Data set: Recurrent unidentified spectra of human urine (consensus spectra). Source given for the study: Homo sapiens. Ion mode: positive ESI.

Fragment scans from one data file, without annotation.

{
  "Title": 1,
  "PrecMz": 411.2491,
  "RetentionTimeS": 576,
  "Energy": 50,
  "mass": [56.9646, 95.0489, 100.0757, 112.9909, 120.0805, 131.0011, 148.0746, 149.0119, 165.9938, 169.1331, 178.2246, 181.0166, 183.0324, 186.0051, 199.0270, 223.0638, 241.0740, 262.9893],
  "h": [0.048, 0.048, 1.000, 0.065, 0.050, 0.150, 0.047, 0.105, 0.058, 0.123, 0.073, 0.117, 0.118, 0.046, 0.184, 0.185, 0.199, 0.052]
}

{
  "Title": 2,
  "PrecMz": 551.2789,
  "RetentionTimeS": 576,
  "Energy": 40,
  "mass": [70.0651, 167.0391, 171.8911, 203.1028, 216.9781, 218.1535, 232.1909, 236.1647, 270.3058, 278.7814, 316.1220, 363.0308, 443.5399, 510.0982],
  "h": [0.245, 0.050, 0.050, 0.073, 0.061, 0.149, 0.053, 1.000, 0.058, 0.056, 0.087, 0.067, 0.056, 0.054]
}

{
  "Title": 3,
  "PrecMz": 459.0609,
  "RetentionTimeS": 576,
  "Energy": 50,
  "mass": [137.0586, 192.9938, 194.9729, 195.9781, 206.0013, 208.9887, 209.9966, 211.9758, 212.9835, 239.9707, 257.9812, 297.9917, 298.9981, 300.0072, 313.0151, 325.9866, 342.9895, 358.0129],
  "h": [0.141, 0.057, 1.000, 0.061, 0.091, 0.406, 0.059, 0.134, 0.437, 0.153, 0.206, 0.461, 0.120, 0.232, 0.351, 0.083, 0.081, 0.126]
}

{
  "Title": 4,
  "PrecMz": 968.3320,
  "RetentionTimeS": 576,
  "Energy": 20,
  "mass": [338.1031, 653.2174],
  "h": [1.000, 0.055]
}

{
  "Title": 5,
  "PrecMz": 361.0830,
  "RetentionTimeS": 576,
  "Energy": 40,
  "mass": [116.9975, 130.0653, 135.0080, 142.0179, 148.0285, 160.0286, 161.9965, 172.0074, 190.0181, 208.0286, 226.0394, 226.0516, 233.0600, 235.0043, 257.0600, 262.9713, 275.0710, 293.0821],
  "h": [0.053, 0.071, 0.062, 0.251, 0.039, 0.351, 0.036, 0.030, 0.267, 1.000, 0.220, 0.030, 0.054, 0.073, 0.280, 0.035, 0.675, 0.102]
}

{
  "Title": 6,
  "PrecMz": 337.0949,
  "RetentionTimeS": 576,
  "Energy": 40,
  "mass": [61.0398, 72.0809, 84.0809, 91.0544, 93.0699, 100.0760, 114.1029, 130.0561, 131.1291, 138.0552, 146.0964, 157.1087, 159.0444, 161.0451, 177.0551, 237.0673, 263.0468, 291.0658],
  "h": [0.024, 0.025, 0.022, 0.026, 0.021, 0.021, 0.024, 0.065, 0.022, 0.030, 0.022, 0.031, 0.028, 0.025, 0.045, 1.000, 0.120, 0.030]
}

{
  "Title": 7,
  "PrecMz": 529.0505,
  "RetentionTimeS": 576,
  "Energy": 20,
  "mass": [214.9866, 232.9972, 237.0075, 255.0179, 265.0024, 275.0078, 283.0127, 292.9975, 293.0177, 303.0028, 311.0077, 330.9977, 349.0082, 353.0184, 371.0290, 390.9666, 391.0188],
  "h": [0.073, 0.119, 0.162, 0.079, 0.134, 0.436, 0.048, 0.539, 0.073, 0.171, 0.235, 1.000, 0.354, 0.473, 0.157, 0.045, 0.678]
}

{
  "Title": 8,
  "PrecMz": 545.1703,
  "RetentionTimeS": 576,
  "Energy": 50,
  "mass": [69.0444, 87.0257, 97.9908, 105.0331, 107.0487, 114.0367, 116.0014, 126.0368, 134.0119, 142.0171, 143.0634, 160.0276, 160.0422, 189.0688, 211.0532, 237.0908, 259.0750, 277.0841],
  "h": [0.107, 0.065, 0.048, 0.771, 0.357, 0.175, 0.080, 0.071, 0.051, 0.069, 0.059, 0.071, 0.371, 1.000, 0.317, 0.077, 0.113, 0.057]
}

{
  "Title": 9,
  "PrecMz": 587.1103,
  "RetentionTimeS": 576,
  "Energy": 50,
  "mass": [112.9907, 131.0015, 149.0121, 181.0173, 183.0325, 199.0275, 205.0534, 223.0639, 239.0362, 241.0745, 244.9787, 255.0909, 257.0463, 259.0849, 262.9896, 269.0701, 283.0860, 321.0317],
  "h": [0.074, 0.140, 0.094, 0.095, 0.058, 0.080, 0.036, 0.472, 0.029, 1.000, 0.068, 0.027, 0.045, 0.130, 0.128, 0.030, 0.026, 0.026]
}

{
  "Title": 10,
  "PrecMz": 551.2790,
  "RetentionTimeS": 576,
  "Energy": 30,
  "mass": [218.1537, 236.1644, 316.1213],
  "h": [0.051, 1.000, 0.048]
}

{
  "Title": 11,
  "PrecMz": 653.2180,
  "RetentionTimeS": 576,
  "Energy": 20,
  "mass": [197.0939, 277.0508, 320.0931, 338.1037],
  "h": [0.032, 0.029, 0.025, 1.000]
}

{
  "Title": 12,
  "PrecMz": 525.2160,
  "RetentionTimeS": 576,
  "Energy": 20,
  "mass": [349.1836, 525.2157],
  "h": [1.000, 0.709]
}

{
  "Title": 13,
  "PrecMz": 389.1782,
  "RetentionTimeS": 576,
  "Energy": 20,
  "mass": [179.0697, 197.0803, 213.0435, 213.1101, 323.0370, 389.1783],
  "h": [0.010, 0.020, 0.006, 0.005, 0.011, 1.000]
}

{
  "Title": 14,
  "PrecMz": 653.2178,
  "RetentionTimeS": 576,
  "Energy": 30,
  "mass": [197.0933, 277.0503, 320.0925, 338.1031],
  "h": [0.769, 0.307, 0.124, 1.000]
}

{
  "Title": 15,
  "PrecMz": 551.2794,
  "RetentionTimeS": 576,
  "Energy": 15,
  "mass": [236.1648, 551.2790],
  "h": [1.000, 0.076]
}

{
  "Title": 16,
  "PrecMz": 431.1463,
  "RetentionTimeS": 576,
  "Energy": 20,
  "mass": [86.0965, 298.1399, 301.0832, 431.1461],
  "h": [0.008, 0.007, 0.014, 1.000]
}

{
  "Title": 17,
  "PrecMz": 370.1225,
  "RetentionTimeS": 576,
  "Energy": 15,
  "mass": [194.0808, 194.1544, 269.0745, 291.0570, 370.1224],
  "h": [0.009, 0.010, 0.015, 0.005, 1.000]
}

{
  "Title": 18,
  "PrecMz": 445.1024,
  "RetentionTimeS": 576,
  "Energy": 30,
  "mass": [173.0025, 223.0644, 227.0859, 241.0750, 251.0594, 259.0853, 269.0700, 269.1077, 269.1363, 283.0856, 287.1180, 295.0855, 309.0650, 311.0805, 323.0805, 339.0757, 399.0969, 417.1068],
  "h": [0.022, 0.334, 0.024, 1.000, 0.112, 0.142, 0.139, 0.033, 0.222, 0.274, 0.044, 0.076, 0.033, 0.388, 0.090, 0.127, 0.061, 0.067]
}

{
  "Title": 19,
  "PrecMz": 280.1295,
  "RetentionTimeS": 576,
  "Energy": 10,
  "mass": [236.1395, 280.1294],
  "h": [0.012, 1.000]
}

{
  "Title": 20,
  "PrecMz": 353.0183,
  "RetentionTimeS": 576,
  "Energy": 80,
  "mass": [56.9649, 84.9599, 89.0386, 91.0543, 95.0491, 98.9755, 102.9704, 116.9861, 126.9703, 128.9859, 134.9966, 144.9809, 151.0067, 162.9915, 169.0173, 179.0017, 187.0279, 197.0122],
  "h": [1.000, 0.175, 0.027, 0.038, 0.028, 0.093, 0.045, 0.090, 0.037, 0.033, 0.036, 0.114, 0.107, 0.088, 0.336, 0.036, 0.172, 0.039]
}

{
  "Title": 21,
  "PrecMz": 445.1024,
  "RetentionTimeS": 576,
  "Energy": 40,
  "mass": [112.9912, 131.0017, 149.0122, 173.0025, 223.0644, 241.0750, 251.0594, 259.0856, 269.0701, 269.1074, 269.1365, 283.0858, 311.0804, 323.0811],
  "h": [0.023, 0.055, 0.026, 0.023, 0.375, 1.000, 0.127, 0.131, 0.086, 0.025, 0.061, 0.083, 0.114, 0.028]
}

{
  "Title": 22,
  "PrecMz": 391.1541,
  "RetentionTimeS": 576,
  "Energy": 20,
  "mass": [149.0236, 167.0339, 184.0969, 191.0375, 215.1259, 262.1187, 289.0855, 391.1538],
  "h": [0.040, 0.006, 0.018, 0.031, 0.072, 0.012, 0.016, 1.000]
}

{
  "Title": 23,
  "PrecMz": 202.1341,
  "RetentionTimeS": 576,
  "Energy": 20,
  "mass": [116.9749, 132.9698, 134.9854, 146.9852, 150.9803, 160.9647, 178.9752, 179.0011, 197.0126, 197.0296, 202.1341],
  "h": [0.186, 0.294, 0.018, 0.007, 0.057, 0.210, 0.064, 0.023, 0.017, 0.006, 1.000]
}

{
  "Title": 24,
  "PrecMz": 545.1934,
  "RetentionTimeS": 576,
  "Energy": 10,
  "mass": [114.0665, 178.2251, 181.0967, 279.1460, 432.1339, 463.7115, 545.1930],
  "h": [0.175, 0.015, 0.007, 0.016, 0.020, 0.020, 1.000]
}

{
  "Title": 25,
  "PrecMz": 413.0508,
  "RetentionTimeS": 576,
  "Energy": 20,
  "mass": [205.0135, 213.0075, 233.0084, 237.0749, 237.1111, 247.0239, 251.0193, 255.0174, 255.0294, 256.0243, 273.0406, 275.0190, 283.0127, 292.9976, 293.0292, 311.0078, 353.0181, 371.0289],
  "h": [0.391, 0.077, 1.000, 0.073, 0.084, 0.091, 0.274, 0.247, 0.557, 0.080, 0.092, 0.301, 0.294, 0.143, 0.251, 0.519, 0.072, 0.116]
}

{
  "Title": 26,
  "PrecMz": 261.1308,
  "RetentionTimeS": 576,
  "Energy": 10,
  "mass": [219.8976, 237.9083, 261.1310],
  "h": [0.008, 0.029, 1.000]
}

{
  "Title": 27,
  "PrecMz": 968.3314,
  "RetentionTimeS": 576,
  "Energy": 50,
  "mass": [197.0928, 277.0497, 338.1027],
  "h": [1.000, 0.031, 0.020]
}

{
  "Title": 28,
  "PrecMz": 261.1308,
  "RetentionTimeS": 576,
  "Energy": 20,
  "mass": [261.1310],
  "h": [1.000]
}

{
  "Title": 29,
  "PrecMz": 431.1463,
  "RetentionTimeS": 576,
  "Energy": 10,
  "mass": [255.0865, 431.1461],
  "h": [0.011, 1.000]
}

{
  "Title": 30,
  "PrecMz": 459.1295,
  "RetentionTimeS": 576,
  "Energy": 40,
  "mass": [131.0019, 149.0124, 185.0488, 203.0595, 211.0282, 223.0645, 227.0708, 229.0387, 240.0199, 241.0751, 251.0595, 259.0859, 260.0456, 269.0701, 283.0858, 302.0569, 311.0806, 323.0808],
  "h": [0.053, 0.020, 0.106, 0.062, 0.032, 0.382, 0.024, 0.106, 0.023, 1.000, 0.126, 0.122, 0.145, 0.097, 0.105, 0.038, 0.139, 0.040]
}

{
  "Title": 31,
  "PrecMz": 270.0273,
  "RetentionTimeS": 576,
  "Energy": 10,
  "mass": [185.0109, 203.0214, 226.0373, 226.0751, 229.0007, 229.0383, 239.1491, 246.8867, 246.9746, 247.0112, 261.0268, 264.9858, 265.0218, 270.0272],
  "h": [0.418, 0.154, 0.083, 0.044, 0.090, 0.046, 0.075, 0.106, 0.035, 1.000, 0.032, 0.061, 0.131, 0.981]
}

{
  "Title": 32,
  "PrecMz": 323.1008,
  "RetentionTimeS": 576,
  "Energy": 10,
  "mass": [277.0962, 323.1004],
  "h": [0.036, 1.000]
}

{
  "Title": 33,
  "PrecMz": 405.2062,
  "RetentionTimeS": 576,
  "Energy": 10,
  "mass": [229.0707, 240.1339, 405.2061],
  "h": [0.010, 0.013, 1.000]
}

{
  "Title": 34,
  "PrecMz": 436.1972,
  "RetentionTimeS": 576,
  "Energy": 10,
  "mass": [260.0914, 436.1972],
  "h": [0.010, 1.000]
}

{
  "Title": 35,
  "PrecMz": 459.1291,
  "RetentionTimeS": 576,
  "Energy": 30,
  "mass": [223.0642, 227.0703, 229.0384, 241.0748, 251.0596, 259.0475, 259.0855, 260.0455, 269.0705, 283.0854, 295.0854, 302.0563, 311.0802, 319.0855, 323.0803, 339.0756, 399.0971, 417.1071],
  "h": [0.249, 0.076, 0.191, 1.000, 0.094, 0.049, 0.161, 0.238, 0.139, 0.328, 0.082, 0.194, 0.400, 0.053, 0.094, 0.148, 0.075, 0.079]
}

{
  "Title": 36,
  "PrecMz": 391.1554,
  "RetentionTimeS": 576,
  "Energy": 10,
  "mass": [149.0233, 215.1256, 391.1552],
  "h": [0.010, 0.014, 1.000]
}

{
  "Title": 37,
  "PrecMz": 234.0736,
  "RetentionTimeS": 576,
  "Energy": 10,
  "mass": [192.0331, 192.9945, 193.9298, 204.0078, 210.0438, 210.9507, 211.0277, 211.0641, 211.9290, 211.9404, 212.0235, 216.0629, 217.9900, 218.0448, 228.9611, 229.0383, 229.0750, 234.0737],
  "h": [0.009, 0.043, 0.034, 0.008, 0.019, 0.046, 0.018, 0.033, 0.013, 0.013, 0.014, 0.077, 0.011, 0.010, 0.014, 0.009, 0.012, 1.000]
}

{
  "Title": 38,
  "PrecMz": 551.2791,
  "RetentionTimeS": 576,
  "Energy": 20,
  "mass": [236.1648, 316.1218],
  "h": [1.000, 0.021]
}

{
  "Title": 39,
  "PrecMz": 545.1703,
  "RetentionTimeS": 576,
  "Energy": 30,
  "mass": [105.0329, 134.0594, 160.0421, 162.0545, 177.0539, 189.0687, 211.0530, 237.0906, 255.1012, 259.0749, 277.0850, 277.1004, 305.0952, 323.1056, 324.1087, 332.1060, 378.1113, 510.1332],
  "h": [0.169, 0.042, 0.292, 0.153, 0.059, 0.660, 0.057, 0.041, 0.076, 0.095, 0.055, 0.042, 0.064, 1.000, 0.117, 0.145, 0.042, 0.106]
}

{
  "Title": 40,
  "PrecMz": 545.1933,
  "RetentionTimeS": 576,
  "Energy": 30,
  "mass": [114.0664, 181.0974, 270.1243, 271.1319, 279.1458, 432.1343],
  "h": [1.000, 0.277, 0.021, 0.104, 0.025, 0.144]
}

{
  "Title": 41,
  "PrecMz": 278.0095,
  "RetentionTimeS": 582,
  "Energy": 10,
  "mass": [236.9830, 237.0063, 237.0176, 254.9935, 255.0288, 278.0113],
  "h": [1.000, 0.033, 0.045, 0.328, 0.027, 0.028]
}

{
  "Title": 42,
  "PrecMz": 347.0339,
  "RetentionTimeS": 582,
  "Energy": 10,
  "mass": [72.0164, 87.0756, 171.1011, 209.2574, 226.0154, 241.9939, 256.8662, 262.0166, 266.8401, 280.0270, 287.0015, 303.0444, 305.0120, 305.9724, 323.0230, 323.9824, 334.4056, 347.0342],
  "h": [0.042, 0.040, 0.043, 0.046, 0.044, 0.040, 0.043, 0.171, 0.042, 0.170, 0.687, 0.061, 1.000, 0.253, 0.268, 0.235, 0.044, 0.692]
}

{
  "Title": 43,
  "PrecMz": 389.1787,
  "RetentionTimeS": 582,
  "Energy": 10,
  "mass": [166.8558, 195.1377, 208.1505, 213.0576, 213.0755, 213.1119, 231.0695, 254.9789, 265.0407, 297.7480, 309.0063, 328.9806, 339.0257, 365.8270, 370.9910, 371.1689, 371.9904, 389.1780],
  "h": [0.020, 0.039, 0.019, 0.021, 0.060, 0.027, 0.025, 0.024, 0.019, 0.020, 0.032, 0.028, 0.018, 0.029, 0.029, 0.031, 0.026, 1.000]
}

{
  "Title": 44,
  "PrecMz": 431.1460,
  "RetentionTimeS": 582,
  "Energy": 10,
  "mass": [77.0439, 107.9878, 125.0444, 140.9400, 217.9773, 241.2090, 254.9894, 255.0724, 255.0863, 276.9523, 295.1768, 298.1400, 306.9448, 312.6850, 316.1499, 320.8805, 370.9967, 431.1458],
  "h": [0.009, 0.010, 0.010, 0.010, 0.011, 0.011, 0.010, 0.011, 0.079, 0.010, 0.010, 0.020, 0.011, 0.010, 0.024, 0.009, 0.010, 1.000]
}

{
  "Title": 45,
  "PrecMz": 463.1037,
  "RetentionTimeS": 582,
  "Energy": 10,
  "mass": [90.0907, 178.2295, 199.0750, 252.0553, 253.0631, 255.0639, 367.0458, 375.1076, 403.0940, 419.1114, 420.1214, 445.0924, 446.0748, 463.1030],
  "h": [0.008, 0.005, 0.044, 0.016, 0.011, 0.007, 0.013, 0.008, 0.011, 0.008, 0.037, 0.013, 0.006, 1.000]
}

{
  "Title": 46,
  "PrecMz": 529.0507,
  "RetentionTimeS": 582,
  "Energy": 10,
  "mass": [330.9967, 349.0081, 352.9723, 353.0177, 371.0288, 390.9664, 391.0186, 408.9754, 409.0291, 529.0496],
  "h": [0.111, 0.033, 0.023, 0.189, 0.079, 0.044, 1.000, 0.020, 0.047, 0.068]
}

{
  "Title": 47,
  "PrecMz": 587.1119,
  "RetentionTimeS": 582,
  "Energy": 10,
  "mass": [63.9280, 79.0890, 95.9438, 154.8655, 176.1563, 227.7356, 265.8016, 292.6896, 295.7953, 297.2803, 303.8268, 310.9749, 411.0796, 482.9439, 509.1043, 582.1064, 587.1116],
  "h": [0.063, 0.060, 0.048, 0.061, 0.062, 0.048, 0.034, 0.050, 0.049, 0.056, 0.050, 0.041, 0.293, 0.056, 0.068, 0.055, 1.000]
}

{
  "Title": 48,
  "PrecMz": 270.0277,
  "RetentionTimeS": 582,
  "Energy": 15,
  "mass": [131.0006, 143.0005, 174.9902, 185.0112, 186.9904, 201.0060, 203.0216, 226.0381, 229.0013, 229.0389, 239.1493, 246.8875, 247.0117, 247.0648, 264.9862, 265.0222, 265.0750, 270.0279],
  "h": [0.084, 0.065, 0.042, 0.889, 0.055, 0.030, 0.202, 0.029, 0.111, 0.062, 0.042, 0.058, 1.000, 0.052, 0.037, 0.169, 0.129, 0.251]
}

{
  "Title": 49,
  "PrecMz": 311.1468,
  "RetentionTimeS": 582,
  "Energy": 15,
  "mass": [190.0860, 230.0700, 231.0593, 237.0065, 247.0417, 247.0643, 248.0806, 255.0173, 264.9850, 265.0016, 265.0747, 270.0578, 272.0083, 283.1695, 288.0682, 293.1362, 306.9079, 311.1463],
  "h": [0.022, 0.010, 0.017, 0.017, 0.034, 0.032, 0.010, 0.013, 0.010, 0.009, 0.061, 0.018, 0.009, 0.027, 0.120, 0.014, 0.014, 1.000]
}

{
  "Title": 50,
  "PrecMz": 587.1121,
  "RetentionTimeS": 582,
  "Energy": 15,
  "mass": [83.0481, 95.8976, 110.0256, 122.9148, 213.2328, 244.8618, 263.7681, 303.6989, 304.2570, 411.0795, 425.8599, 429.0899, 477.8685, 499.7120, 523.3754, 531.9136, 550.3875, 587.1113],
  "h": [0.055, 0.059, 0.063, 0.061, 0.064, 0.060, 0.071, 0.057, 0.055, 1.000, 0.063, 0.296, 0.082, 0.063, 0.064, 0.073, 0.072, 0.765]
}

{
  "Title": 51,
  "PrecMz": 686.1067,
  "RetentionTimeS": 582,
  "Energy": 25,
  "mass": [236.0015, 236.1649, 237.1683, 238.0014, 256.0116, 274.0745, 292.0851, 310.0953, 316.1219, 333.9925, 354.0300, 369.0635, 371.0433, 371.9915, 372.0420, 390.0524, 412.1051, 430.1167],
  "h": [0.070, 0.369, 0.181, 0.658, 0.081, 0.127, 0.238, 0.098, 0.162, 0.050, 0.126, 0.352, 0.054, 0.070, 0.560, 0.273, 0.060, 1.000]
}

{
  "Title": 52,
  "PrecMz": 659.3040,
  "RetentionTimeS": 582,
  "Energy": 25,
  "mass": [50.9941, 58.0654, 76.0604, 86.0601, 169.0285, 172.8014, 213.7704, 236.1654, 280.1917, 305.9340, 376.1022, 427.0392, 435.0626, 456.2232, 462.9067, 659.3053],
  "h": [0.022, 1.000, 0.036, 0.040, 0.038, 0.035, 0.039, 0.044, 0.112, 0.034, 0.041, 0.033, 0.038, 0.368, 0.026, 0.192]
}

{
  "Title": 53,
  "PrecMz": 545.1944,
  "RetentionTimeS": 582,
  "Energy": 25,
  "mass": [57.9175, 107.9526, 114.0666, 124.9862, 130.0501, 140.9021, 168.8568, 181.0976, 271.1319, 272.1394, 279.1455, 395.3017, 421.0820, 432.1342, 461.2833, 463.7133, 539.4687, 545.1933],
  "h": [0.021, 0.021, 1.000, 0.022, 0.025, 0.025, 0.023, 0.262, 0.067, 0.025, 0.027, 0.025, 0.023, 0.147, 0.025, 0.026, 0.023, 0.150]
}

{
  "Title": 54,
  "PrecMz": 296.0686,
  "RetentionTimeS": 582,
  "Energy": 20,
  "mass": [81.9965, 106.0475, 177.1042, 208.0144, 218.7456, 225.9945, 226.0238, 227.0509, 232.9277, 244.8860, 252.0410, 254.9946, 272.8655, 272.8820, 273.0425, 273.0904, 296.0672],
  "h": [0.026, 0.014, 0.026, 0.176, 0.027, 0.025, 0.024, 0.055, 0.034, 0.029, 0.247, 0.026, 0.026, 0.029, 0.036, 0.035, 1.000]
}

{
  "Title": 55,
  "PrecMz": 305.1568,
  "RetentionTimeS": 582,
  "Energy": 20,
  "mass": [77.0052, 94.0316, 129.0539, 130.0493, 147.0759, 167.1065, 182.1175, 185.1168, 203.0025, 221.0131, 239.1243, 248.0891, 264.9683, 265.1158, 277.0494, 282.9791, 287.0991, 305.1570],
  "h": [0.016, 0.018, 0.009, 0.010, 0.010, 0.005, 0.015, 0.007, 0.006, 0.008, 0.008, 0.005, 0.011, 0.093, 0.006, 0.008, 0.008, 1.000]
}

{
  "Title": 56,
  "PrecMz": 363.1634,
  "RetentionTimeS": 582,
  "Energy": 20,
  "mass": [90.9441, 118.0382, 131.1734, 147.1878, 174.1877, 174.9911, 187.0734, 199.0220, 232.9857, 293.0337, 321.1566, 330.9437, 363.1628],
  "h": [0.010, 0.008, 0.007, 0.012, 0.009, 0.014, 0.054, 0.016, 0.021, 0.011, 0.010, 0.011, 1.000]
}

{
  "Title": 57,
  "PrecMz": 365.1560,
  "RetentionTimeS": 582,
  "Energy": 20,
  "mass": [69.0811, 85.0610, 104.9121, 106.8850, 110.9842, 172.8720, 178.2269, 211.1534, 235.0398, 345.2724, 365.1578],
  "h": [0.014, 0.014, 0.014, 0.007, 0.013, 0.011, 0.047, 0.013, 0.015, 0.013, 1.000]
}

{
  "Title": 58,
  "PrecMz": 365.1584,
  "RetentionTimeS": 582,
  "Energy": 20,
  "mass": [62.9670, 72.9213, 121.0282, 122.1321, 130.9178, 153.0002, 189.0526, 189.0893, 199.0213, 207.0546, 213.0072, 253.9958, 259.7664, 277.0626, 277.7587, 345.0545, 365.1575],
  "h": [0.020, 0.010, 0.021, 0.020, 0.011, 0.020, 0.093, 0.023, 0.042, 0.023, 0.049, 0.020, 0.017, 0.023, 0.011, 0.017, 1.000]
}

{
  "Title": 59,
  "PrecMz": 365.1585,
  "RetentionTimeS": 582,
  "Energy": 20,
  "mass": [53.0500, 97.9292, 114.0667, 189.0525, 194.9958, 285.0390, 365.1576],
  "h": [0.014, 0.011, 0.011, 0.022, 0.022, 0.019, 1.000]
}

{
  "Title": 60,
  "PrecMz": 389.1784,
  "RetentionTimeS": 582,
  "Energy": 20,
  "mass": [52.9709, 58.0809, 60.0078, 62.9962, 105.9800, 177.1273, 194.8026, 213.1103, 293.7141, 360.2860, 361.9113, 389.1781],
  "h": [0.021, 0.018, 0.031, 0.017, 0.018, 0.040, 0.031, 0.057, 0.030, 0.018, 0.028, 1.000]
}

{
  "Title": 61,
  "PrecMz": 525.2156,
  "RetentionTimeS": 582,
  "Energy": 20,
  "mass": [178.2262, 237.0068, 255.0168, 265.0009, 292.9965, 293.1129, 311.0077, 327.1115, 341.3876, 349.1318, 349.1830, 352.9945, 353.0178, 371.0290, 387.1336, 492.2079, 512.8964, 525.2149],
  "h": [0.032, 0.092, 0.032, 0.031, 0.080, 0.048, 0.106, 0.040, 0.029, 0.033, 1.000, 0.034, 0.172, 0.043, 0.043, 0.032, 0.029, 0.705]
}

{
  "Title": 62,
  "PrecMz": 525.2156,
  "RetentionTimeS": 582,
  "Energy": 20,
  "mass": [160.1278, 237.0064, 256.2833, 292.9972, 293.1146, 311.0075, 327.1121, 349.0736, 349.1583, 349.1834, 353.0189, 371.0298, 387.1322, 446.6646, 447.7552, 475.6974, 514.1714, 525.2150],
  "h": [0.029, 0.063, 0.028, 0.146, 0.034, 0.082, 0.044, 0.033, 0.033, 1.000, 0.123, 0.063, 0.046, 0.031, 0.029, 0.029, 0.029, 0.743]
}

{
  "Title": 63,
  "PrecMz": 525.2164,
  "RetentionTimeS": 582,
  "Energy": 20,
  "mass": [105.8720, 167.9507, 178.2147, 193.2251, 199.9464, 242.7969, 283.2781, 293.1135, 305.9684, 307.0044, 310.3602, 349.1837, 359.9590, 392.4680, 454.9841, 485.0988, 509.6044, 525.2148],
  "h": [0.065, 0.039, 0.094, 0.067, 0.072, 0.061, 0.066, 0.068, 0.068, 0.073, 0.063, 1.000, 0.068, 0.067, 0.063, 0.070, 0.055, 0.715]
}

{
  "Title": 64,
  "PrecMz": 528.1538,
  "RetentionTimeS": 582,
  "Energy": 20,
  "mass": [55.0728, 67.9990, 124.0317, 145.8269, 148.8593, 157.0594, 178.2257, 182.1178, 195.0645, 200.1282, 251.7186, 302.2346, 352.1215, 428.6518, 528.1541],
  "h": [0.016, 0.028, 0.017, 0.029, 0.029, 0.028, 0.070, 0.388, 0.029, 0.051, 0.029, 0.031, 0.041, 0.030, 1.000]
}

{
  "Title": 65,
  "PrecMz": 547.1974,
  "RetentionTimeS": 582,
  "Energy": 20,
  "mass": [87.9434, 114.0410, 172.1477, 203.9812, 228.1374, 232.9854, 277.2268, 351.1595, 364.9479, 370.9913, 401.9859, 421.3226, 439.6814, 543.2787, 544.4223, 547.1976],
  "h": [0.011, 0.017, 0.021, 0.020, 0.021, 0.078, 0.019, 0.026, 0.021, 0.023, 0.024, 0.020, 0.021, 0.022, 0.022, 1.000]
}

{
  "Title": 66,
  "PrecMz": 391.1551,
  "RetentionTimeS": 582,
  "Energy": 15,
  "mass": [149.0235, 215.1257, 391.1550],
  "h": [0.012, 0.060, 1.000]
}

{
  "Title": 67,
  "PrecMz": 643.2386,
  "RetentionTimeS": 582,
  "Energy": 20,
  "mass": [225.0787, 237.0896, 255.1009, 265.1154, 285.1010, 299.0909, 303.9790, 321.9901, 401.0301, 401.1114, 402.1151, 405.2056, 419.1222, 467.2060, 468.2090, 545.1900, 625.2287, 643.2386],
  "h": [0.030, 0.036, 0.034, 0.056, 0.033, 0.081, 0.106, 0.025, 0.064, 1.000, 0.109, 0.039, 0.063, 0.499, 0.052, 0.056, 0.038, 0.320]
}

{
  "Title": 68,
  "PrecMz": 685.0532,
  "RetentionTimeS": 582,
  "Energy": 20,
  "mass": [136.9808, 178.2269, 212.9695, 236.1644, 289.0006, 290.9794, 318.8531, 332.9905, 334.9700, 352.9804, 358.2151, 370.9908, 382.9864, 408.9897, 479.5281, 542.5167, 639.5969, 668.7912],
  "h": [0.030, 0.044, 0.039, 0.030, 0.027, 0.091, 0.028, 0.365, 0.040, 0.049, 0.028, 1.000, 0.031, 0.029, 0.028, 0.027, 0.028, 0.027]
}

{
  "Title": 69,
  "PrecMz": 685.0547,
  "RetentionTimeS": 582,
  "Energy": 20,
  "mass": [50.0665, 75.0928, 84.0009, 159.9861, 290.9804, 332.9910, 352.9812, 370.9913, 371.0174, 408.9944, 418.0878, 421.9060, 428.7260, 522.6050, 550.6510],
  "h": [0.026, 0.026, 0.027, 0.040, 0.103, 0.321, 0.066, 1.000, 0.071, 0.057, 0.048, 0.048, 0.044, 0.045, 0.047]
}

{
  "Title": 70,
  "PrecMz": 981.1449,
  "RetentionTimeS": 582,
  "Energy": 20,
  "mass": [178.2278, 185.9390, 198.0351, 206.8825, 275.0081, 288.7147, 292.9976, 311.0085, 330.9982, 333.9527, 349.0090, 353.0187, 371.0302, 391.0194, 393.1917, 548.5873, 552.5000, 630.5186],
  "h": [0.190, 0.057, 0.059, 0.059, 0.153, 0.054, 0.246, 0.112, 0.343, 0.054, 0.105, 1.000, 0.371, 0.704, 0.067, 0.060, 0.056, 0.058]
}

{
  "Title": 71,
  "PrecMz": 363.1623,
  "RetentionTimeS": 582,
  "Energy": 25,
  "mass": [85.0278, 123.1163, 151.1111, 169.1217, 178.2297, 187.0361, 231.0836, 237.0903, 259.0752, 260.0593, 260.0771, 274.0397, 277.0858, 299.0913, 305.1566, 322.0045, 363.1625],
  "h": [0.012, 0.019, 0.027, 0.027, 0.023, 0.034, 0.023, 0.018, 0.116, 0.011, 0.011, 0.080, 0.025, 0.020, 0.023, 0.024, 1.000]
}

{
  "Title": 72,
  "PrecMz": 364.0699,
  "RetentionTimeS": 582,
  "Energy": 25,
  "mass": [81.0332, 83.9132, 91.0937, 94.9858, 165.1785, 188.0708, 189.0388, 198.8846, 202.0480, 206.0304, 278.0457, 281.3203, 291.1351, 292.0906, 310.1858, 322.0583, 364.0697],
  "h": [0.031, 0.032, 0.032, 0.050, 0.032, 0.220, 1.000, 0.032, 0.089, 0.060, 0.058, 0.037, 0.066, 0.057, 0.064, 0.098, 0.377]
}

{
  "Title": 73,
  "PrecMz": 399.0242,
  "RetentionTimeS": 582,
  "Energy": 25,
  "mass": [114.0661, 162.9912, 205.0018, 213.0070, 223.0601, 223.0944, 223.1077, 231.0177, 232.9965, 235.0182, 237.0071, 251.0120, 255.0176, 265.0015, 273.0281, 278.0338, 283.0126, 311.0071],
  "h": [0.046, 0.052, 0.047, 0.389, 0.437, 0.281, 0.063, 0.176, 0.053, 0.052, 0.133, 0.062, 1.000, 0.075, 0.061, 0.054, 0.403, 0.143]
}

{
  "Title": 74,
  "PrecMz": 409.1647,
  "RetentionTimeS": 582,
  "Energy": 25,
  "mass": [166.0496, 184.0602, 191.0370, 208.0641, 232.0635, 232.0947, 233.0425, 233.0803, 233.1162, 233.1285, 243.0791, 261.0903, 269.0338, 279.1010, 291.1381, 293.0110, 311.0444, 391.1535],
  "h": [0.040, 0.036, 0.144, 0.036, 0.045, 0.035, 0.035, 0.322, 0.044, 0.072, 0.041, 0.077, 0.041, 1.000, 0.033, 0.033, 0.030, 0.373]
}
